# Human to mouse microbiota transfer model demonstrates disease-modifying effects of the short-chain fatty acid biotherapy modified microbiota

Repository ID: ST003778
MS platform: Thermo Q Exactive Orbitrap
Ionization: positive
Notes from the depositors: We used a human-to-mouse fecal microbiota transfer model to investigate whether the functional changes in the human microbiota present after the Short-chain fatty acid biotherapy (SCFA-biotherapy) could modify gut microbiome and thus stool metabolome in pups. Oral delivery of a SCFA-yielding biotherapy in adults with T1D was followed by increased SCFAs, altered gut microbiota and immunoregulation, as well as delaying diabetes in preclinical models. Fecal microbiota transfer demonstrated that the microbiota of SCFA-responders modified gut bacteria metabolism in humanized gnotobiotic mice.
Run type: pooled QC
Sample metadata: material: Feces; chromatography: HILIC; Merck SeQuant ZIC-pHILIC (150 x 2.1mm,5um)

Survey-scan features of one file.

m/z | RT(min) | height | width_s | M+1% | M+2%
340.2601 | 4.36 | 3.0e7 | 44 | 41 | -
338.3424 | 4.39 | 4.0e6 | 82 | - | -
333.2027 | 4.40 | 2.1e6 | 8 | - | -
166.0867 | 4.42 | 2.0e6 | 15 | - | -
470.3712 | 4.45 | 8.3e6 | 9 | 25 | -
453.3447 | 4.46 | 3.8e7 | 10 | 28 | 5
256.1186 | 4.46 | 2.9e6 | 6 | - | -
426.3225 | 4.46 | 2.0e6 | 6 | - | -
396.2250 | 4.48 | 5.2e6 | 6 | 20 | -
239.1394 | 4.48 | 4.6e6 | 6 | - | -
242.1029 | 4.48 | 4.4e6 | 6 | - | -
410.2405 | 4.48 | 4.2e6 | 7 | 34 | -
336.1804 | 4.48 | 2.8e6 | 6 | 37 | -
172.1337 | 4.48 | 1.9e6 | 7 | - | -
256.1764 | 4.48 | 1.8e6 | 5 | - | -
393.2238 | 4.49 | 9.7e6 | 5 | 13 | -
300.2038 | 4.49 | 7.5e6 | 5 | 20 | -
636.3367 | 4.49 | 7.2e6 | 5 | 37 | -
599.4027 | 4.49 | 6.4e6 | 5 | 36 | -
500.2730 | 4.49 | 5.3e6 | 5 | - | -
274.1768 | 4.49 | 4.4e6 | 5 | - | -
231.1710 | 4.49 | 3.2e6 | 5 | - | -
470.2620 | 4.49 | 2.9e6 | 5 | - | -
239.1498 | 4.49 | 2.7e6 | 5 | - | -
217.1077 | 4.49 | 2.4e6 | 5 | - | -
392.2300 | 4.49 | 2.3e6 | 5 | - | -
372.2501 | 4.49 | 1.7e6 | 4 | - | -
530.2836 | 4.51 | 1.9e7 | 5 | 24 | -
476.2516 | 4.51 | 6.4e6 | 5 | 23 | -
456.2465 | 4.51 | 4.3e6 | 5 | - | -
195.1234 | 4.51 | 3.7e6 | 14 | - | -
361.1404 | 4.51 | 3.4e6 | 5 | - | -
258.0977 | 4.51 | 3.2e6 | 5 | - | -
265.6452 | 4.51 | 1.9e6 | 4 | - | -
552.2662 | 4.51 | 1.8e6 | 5 | - | -
627.3356 | 4.51 | 1.7e6 | 5 | - | -
250.6400 | 4.51 | 1.7e6 | 5 | - | -
393.1674 | 4.51 | 1.6e6 | 5 | - | -
373.2339 | 4.52 | 5.2e7 | 12 | 20 | -
256.6400 | 4.52 | 3.2e6 | 5 | - | -
227.1761 | 4.54 | 2.5e7 | 17 | 14 | -
170.1181 | 4.56 | 1.6e6 | 17 | - | -
375.2397 | 4.57 | 2.0e6 | 9 | - | -
144.9825 | 4.86 | 4.5e6 | 103 | 7 | 47
636.3366 | 5.11 | 1.9e6 | 9 | 38 | -
396.2251 | 5.14 | 3.1e6 | 6 | 21 | -
410.2405 | 5.14 | 2.8e6 | 6 | - | -
392.2301 | 5.14 | 2.0e6 | 5 | - | -
242.1030 | 5.16 | 3.4e6 | 7 | 16 | -
500.2729 | 5.16 | 3.3e6 | 5 | 27 | -
456.2464 | 5.16 | 3.1e6 | 6 | 28 | -
231.1710 | 5.16 | 2.3e6 | 5 | - | -
361.1400 | 5.16 | 2.3e6 | 5 | 16 | -
453.3463 | 5.16 | 2.0e6 | 10 | 35 | -
470.2622 | 5.16 | 1.8e6 | 6 | 23 | -
256.1186 | 5.16 | 1.8e6 | 6 | - | -
393.2237 | 5.17 | 6.2e6 | 6 | 21 | -
274.1768 | 5.17 | 3.3e6 | 6 | 15 | -
476.2514 | 5.17 | 2.9e6 | 7 | 25 | -
239.1498 | 5.17 | 1.7e6 | 7 | - | -
212.0958 | 5.19 | 4.7e7 | 101 | - | -
373.2339 | 5.19 | 3.6e7 | 10 | 20 | 3
530.2835 | 5.19 | 9.7e6 | 8 | 27 | 7
214.0914 | 5.19 | 2.2e6 | 83 | - | -
256.6400 | 5.19 | 1.8e6 | 7 | - | -
258.0977 | 5.20 | 1.9e6 | 9 | 17 | -
171.1133 | 5.22 | 4.2e6 | 88 | 12 | -
234.0777 | 5.24 | 4.6e6 | 100 | - | -
213.0995 | 5.24 | 3.6e6 | 102 | - | -
349.2650 | 5.24 | 2.4e6 | 13 | - | -
195.1233 | 5.27 | 5.0e6 | 12 | 9 | -
141.1139 | 5.31 | 3.1e6 | 106 | - | -
198.0768 | 5.31 | 2.3e6 | 17 | 11 | -
123.0556 | 6.01 | 6.7e6 | 7 | 6 | -
128.9538 | 6.24 | 2.6e6 | 118 | - | -
725.5587 | 7.44 | 1.6e6 | 41 | 50 | -
276.1964 | 7.48 | 3.4e6 | 83 | - | -
705.5840 | 7.50 | 2.1e6 | 37 | - | -
689.5601 | 7.53 | 1.7e6 | 28 | - | -
703.5758 | 7.56 | 1.6e7 | 34 | 46 | -
816.7051 | 7.56 | 3.0e6 | 111 | 29 | -
675.5446 | 7.57 | 2.5e6 | 21 | 46 | -
195.1234 | 7.57 | 1.6e6 | 15 | - | -
144.9826 | 7.59 | 8.9e6 | 15 | - | -
146.9808 | 7.59 | 3.9e6 | 16 | - | -
331.2549 | 7.62 | 2.1e6 | 12 | 50 | -
149.0238 | 7.62 | 1.9e6 | 36 | - | -
256.1658 | 7.62 | 1.6e6 | 8 | - | -
239.1397 | 7.63 | 1.1e7 | 8 | - | -
276.7286 | 7.63 | 4.1e6 | 14 | 35 | -
613.4171 | 7.63 | 1.5e6 | 6 | - | -
453.3446 | 7.65 | 3.9e8 | 6 | 27 | 4
227.1760 | 7.65 | 2.0e8 | 6 | 12 | 1
470.3712 | 7.65 | 7.7e7 | 6 | 27 | 5
696.5391 | 7.65 | 2.4e7 | 5 | 47 | 11
387.2496 | 7.65 | 2.0e7 | 6 | 20 | -
524.3724 | 7.65 | 1.2e7 | 6 | 30 | 15
701.4950 | 7.65 | 9.0e6 | 5 | 49 | -
522.3565 | 7.65 | 9.0e6 | 5 | 32 | -
475.3264 | 7.65 | 8.4e6 | 5 | 31 | -
